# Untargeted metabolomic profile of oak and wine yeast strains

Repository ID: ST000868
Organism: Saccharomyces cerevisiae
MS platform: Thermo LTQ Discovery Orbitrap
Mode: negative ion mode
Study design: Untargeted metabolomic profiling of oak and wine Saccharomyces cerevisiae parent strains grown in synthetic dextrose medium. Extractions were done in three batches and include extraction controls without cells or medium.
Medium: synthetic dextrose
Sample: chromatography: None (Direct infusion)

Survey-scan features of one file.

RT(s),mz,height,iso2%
4,96.960,3.0e6,-
4,168.028,1.8e5,-
4,328.059,1.3e5,-
4,325.126,1.0e5,-
4,141.018,7.7e4,-
5,367.106,8.1e5,-
5,366.110,1.9e5,-
5,360.971,1.6e5,-
5,299.006,8.8e4,-
5,174.948,8.4e4,-
5,153.017,8.0e4,-
5,294.038,6.9e4,-
5,316.674,2.2e4,-
5,307.195,1.1e6,-
5,279.164,6.2e5,-
5,294.183,1.1e5,-
5,323.190,1.1e5,-
5,238.892,9.6e4,-
5,426.024,5.6e4,-
5,479.070,5.1e4,-
5,309.192,4.8e4,-
5,353.201,3.8e4,-
6,118.943,1.2e5,-
6,285.010,9.1e4,-
6,251.133,6.8e4,-
6,418.955,4.6e4,-
6,284.013,3.2e4,-
6,295.175,4.7e4,-
6,321.211,4.7e4,-
6,392.089,4.5e4,-
6,565.049,4.0e4,-
6,148.992,3.9e4,-
7,96.961,1.5e7,-
7,379.070,4.8e5,-
7,272.089,1.3e5,-
7,425.259,4.8e4,-
7,313.239,4.6e4,-
7,117.037,4.6e4,-
7,321.175,3.1e4,-
7,113.061,2.8e4,-
7,358.842,2.8e4,-
7,338.209,2.7e4,-
7,98.956,6.3e5,-
7,338.989,4.1e5,-
7,78.959,4.0e5,-
7,171.140,3.0e5,-
7,178.964,2.0e5,-
7,314.877,1.2e5,-
7,59.014,1.1e5,-
7,118.981,8.8e4,-
7,289.033,6.7e4,-
7,472.782,5.6e4,-
7,699.527,5.0e4,-
7,254.079,4.6e4,-
7,285.272,4.3e4,-
7,456.808,4.0e4,-
7,158.926,3.3e4,-
8,194.928,3.9e6,-
8,255.233,3.5e6,1
8,283.265,2.7e6,-
8,216.910,2.3e6,-
8,227.202,2.0e6,-
8,79.958,1.9e6,-
8,281.249,1.3e6,-
8,293.180,7.4e5,-
8,253.218,7.3e5,-
8,265.148,4.9e5,-
8,299.260,3.9e5,-
8,199.171,3.4e5,-
8,325.185,3.0e5,-
8,196.924,2.8e5,-
8,271.228,2.8e5,-
8,241.218,2.2e5,-
8,336.860,1.9e5,-
8,308.199,1.4e5,-
8,297.244,1.1e5,-
8,269.249,1.1e5,-
8,98.965,1.0e5,-
8,97.960,9.5e4,-
8,266.959,9.3e4,-
8,234.879,8.8e4,-
8,213.187,8.6e4,-
8,81.954,8.4e4,-
8,280.167,7.4e4,-
8,241.012,7.3e4,-
8,269.213,7.1e4,-
8,196.932,5.6e4,-
8,356.990,5.1e4,-
8,680.369,4.4e4,-
8,243.197,3.7e4,-
8,352.834,2.3e5,-
8,157.124,1.2e5,-
8,381.232,1.0e5,-
8,330.851,8.4e4,-
8,309.175,8.3e4,-
8,263.476,6.2e4,-
8,295.159,4.2e4,-
8,275.018,3.8e4,-
8,210.089,3.8e4,-
8,132.087,3.5e4,-
9,101.025,4.1e5,-
9,89.025,3.7e5,-
9,113.025,3.5e5,-
9,218.906,1.6e5,-
9,143.036,1.5e5,-
9,91.041,1.5e5,-
9,119.036,1.3e5,-
9,143.047,1.3e5,-
9,87.009,1.1e5,-
9,95.014,6.6e4,-
9,121.030,6.2e4,-
9,282.954,5.9e4,-
9,606.076,5.2e4,-
9,326.980,4.4e4,-
9,187.025,4.1e4,-
9,185.155,4.0e4,-
9,439.078,3.9e4,-
9,160.008,3.3e4,-
9,341.270,3.3e4,-
9,164.072,3.2e4,-
9,172.143,3.0e4,-
9,96.961,1.4e7,-
9,232.884,1.6e6,-
9,378.073,1.4e5,-
9,130.088,1.3e5,-
9,118.052,9.5e4,-
9,191.020,8.1e4,-
9,115.041,8.0e4,-
9,116.072,7.7e4,-
9,571.290,7.6e4,-
9,129.020,6.3e4,-
9,114.057,6.3e4,-
9,488.756,5.8e4,-
9,297.154,5.6e4,-
9,411.243,4.5e4,-
9,205.036,4.2e4,-
9,74.025,2.7e4,-
10,111.009,6.2e5,-
10,404.045,2.4e5,-
10,311.169,2.1e5,-
10,393.085,1.7e5,-
10,339.201,1.4e5,-
10,85.030,1.3e5,-
10,368.808,1.2e5,-
10,174.938,9.6e4,-
10,132.997,9.1e4,-
10,276.112,8.5e4,-
10,184.986,8.4e4,-
10,154.999,7.1e4,-
10,205.053,6.8e4,-
10,234.883,6.6e4,-
10,138.981,5.7e4,-
10,458.939,5.6e4,-
10,243.030,5.0e4,-
10,354.830,4.8e4,-
10,254.904,4.4e4,-
10,450.800,4.2e4,-
10,677.498,4.2e4,-
10,313.045,3.7e4,-
10,299.202,2.3e4,-
10,194.937,7.4e5,-
10,259.023,3.0e5,-
10,272.056,2.7e5,-
10,232.893,2.0e5,-
10,495.043,7.2e4,-
10,190.964,6.7e4,-
10,374.816,5.5e4,-
10,302.534,5.1e4,-
10,278.028,3.8e4,-
11,161.046,1.2e5,-
11,108.997,9.1e4,-
11,390.790,6.4e4,-
11,775.466,3.9e4,-
11,280.995,3.8e4,-
11,275.125,2.7e4,-
11,71.014,2.2e5,-
11,254.866,1.4e5,-
11,125.025,1.4e5,-
11,314.980,1.2e5,-
11,224.948,9.3e4,-
11,229.012,7.5e4,-
11,434.929,7.4e4,-
11,281.969,7.0e4,-
11,171.007,5.6e4,-
11,232.903,5.4e4,-
11,450.903,5.2e4,-
11,115.004,4.1e4,-
11,216.929,3.3e4,-
11,317.017,3.1e4,-
11,244.023,3.0e4,-
12,96.961,8.1e6,-
12,146.046,1.8e6,-
12,277.024,7.3e5,-
12,306.077,5.1e5,-
12,131.083,4.6e5,-
12,132.031,4.5e5,-
12,102.057,4.4e5,-
12,128.036,3.6e5,-
12,277.034,2.9e5,-
12,168.991,2.0e5,-
12,134.917,1.7e5,-
12,127.052,1.4e5,-
12,326.110,1.3e5,-
12,59.014,1.3e5,-
12,265.996,1.1e5,-
12,376.945,1.1e5,-
12,88.041,1.1e5,-
12,303.952,9.2e4,-
12,319.926,6.3e4,-
12,280.986,6.3e4,-
12,363.111,5.5e4,-
12,141.018,5.3e4,-
12,238.985,5.0e4,-
12,287.978,4.2e4,-
12,346.056,3.3e4,-
12,171.078,2.8e4,-
12,145.062,1.3e6,-
12,174.089,3.4e5,-
12,154.063,1.2e5,-
12,321.064,1.0e5,-
12,270.840,9.8e4,-
12,206.938,9.0e4,-
12,335.080,7.0e4,-
12,188.057,6.4e4,-
12,174.078,5.7e4,-
12,228.919,4.9e4,-
12,134.048,4.8e4,-
12,281.979,4.6e4,-
12,265.021,4.0e4,-
13,367.106,1.4e6,3
13,307.086,1.1e5,-
13,187.042,7.6e4,-
13,302.968,5.9e4,-
13,254.959,4.9e4,-
13,157.032,4.1e4,-
13,321.101,3.9e4,-
13,139.008,3.9e4,-
13,366.110,3.4e5,-
13,292.822,6.7e4,-
13,783.619,4.2e4,-
13,699.525,4.2e4,-
14,325.126,3.0e5,-
14,184.002,2.0e5,-
14,344.033,9.0e4,-
14,354.153,7.6e4,-
14,146.066,6.5e4,-
14,156.991,6.0e4,-
14,215.033,5.5e4,-
14,104.036,5.3e4,-
14,485.781,4.5e4,-
14,178.973,4.5e4,-
14,173.094,4.4e4,-
14,73.030,2.5e4,-
14,247.064,9.9e4,-
14,180.060,4.9e4,-
14,311.296,4.0e4,-
14,361.008,3.8e4,-
14,196.070,2.7e4,-
15,266.005,3.6e4,-
15,183.018,6.5e4,-
15,167.044,6.4e4,-
15,336.962,5.1e4,-
15,158.971,3.8e4,-
16,179.057,5.8e5,-
16,359.120,2.3e5,-
16,283.031,8.0e4,-
16,159.007,6.1e4,-
16,131.036,5.0e4,-
16,212.045,4.6e4,-
16,156.945,3.1e4,-
16,221.012,2.6e4,-
16,281.108,1.0e5,-
17,699.509,4.6e4,-
17,330.864,2.9e4,-
17,76.970,7.1e5,-
17,256.855,4.1e4,-
17,680.450,2.7e4,-
17,485.773,4.4e4,-
17,252.886,4.0e4,-
17,290.871,3.3e4,-
18,317.161,4.5e4,-
18,195.903,7.6e4,-
18,147.068,6.7e4,-
18,251.098,5.0e4,-
18,77.970,4.8e4,-
18,268.860,2.7e4,-
19,235.041,4.2e4,-
19,117.037,3.0e4,-
20,115.017,1.4e5,-
20,132.937,4.0e4,-
21,198.906,9.4e4,-
21,188.903,5.8e4,-
21,308.928,5.1e4,-
21,336.818,4.6e4,-
21,313.218,3.0e4,-
21,279.003,2.8e4,-
21,288.875,2.4e4,-
21,194.940,1.0e5,-
21,230.950,6.5e4,-
21,783.605,3.9e4,-
22,145.099,5.6e4,-
22,211.061,5.4e4,-
22,292.828,3.7e4,-
22,344.824,3.8e4,-
22,252.961,3.1e4,-
22,129.093,2.5e4,-
23,157.064,1.5e5,-
23,159.007,1.3e5,-
23,270.849,8.0e4,-
23,195.900,6.4e4,-
23,485.780,4.7e4,-
23,75.963,3.6e4,-
23,316.769,3.0e4,-
24,154.916,5.0e4,-
25,150.948,6.0e4,-
25,262.878,5.0e4,-
25,216.005,3.1e4,-
25,222.886,1.1e5,-
25,235.041,3.7e4,-
26,94.981,2.8e6,-
26,220.888,7.6e5,-
26,236.862,2.4e5,-
26,302.927,1.6e5,-
26,276.854,1.5e5,-
26,320.844,1.2e5,-
26,332.852,9.5e4,-
26,60.993,6.1e4,-
26,317.161,3.6e4,-
26,260.880,3.6e5,-
26,160.950,3.1e5,-
26,342.826,2.7e5,-
26,116.960,2.3e5,-
26,318.901,7.8e4,-
26,382.819,7.2e4,-
26,195.087,6.9e4,-
26,358.800,6.5e4,-
26,196.963,6.5e4,-
26,238.860,5.4e4,-
26,344.824,4.2e4,-
26,323.191,3.9e4,-
26,252.961,3.3e4,-
27,195.906,5.7e4,-
27,178.964,3.7e4,-
28,200.945,3.0e4,-
29,66.085,2.8e4,-
29,304.870,1.2e5,-
29,680.387,3.1e4,-
30,354.833,7.0e4,-
30,317.097,2.4e4,-
30,77.970,4.6e4,-
30,196.968,3.4e4,-
31,195.087,3.7e4,-
31,299.202,3.7e4,-
31,317.026,2.6e4,-
31,316.959,2.6e4,-
32,132.937,4.2e4,-
32,313.217,2.4e4,-
33,195.907,6.1e4,-
33,376.814,3.1e4,-
33,76.963,2.4e4,-
33,94.981,2.6e6,-
33,156.955,4.1e4,-
35,173.958,3.6e4,-
36,360.840,5.3e4,-
36,199.171,3.4e4,-
36,96.985,2.8e4,-
36,94.981,2.6e6,-
37,485.779,4.6e4,-
37,250.907,5.0e4,-
37,269.249,4.4e4,-
37,381.232,3.4e4,-
37,78.967,2.9e4,-
38,197.015,5.7e4,-
38,425.259,2.0e4,-
40,115.077,4.5e4,-
41,87.562,2.2e4,-
42,79.958,3.5e4,-
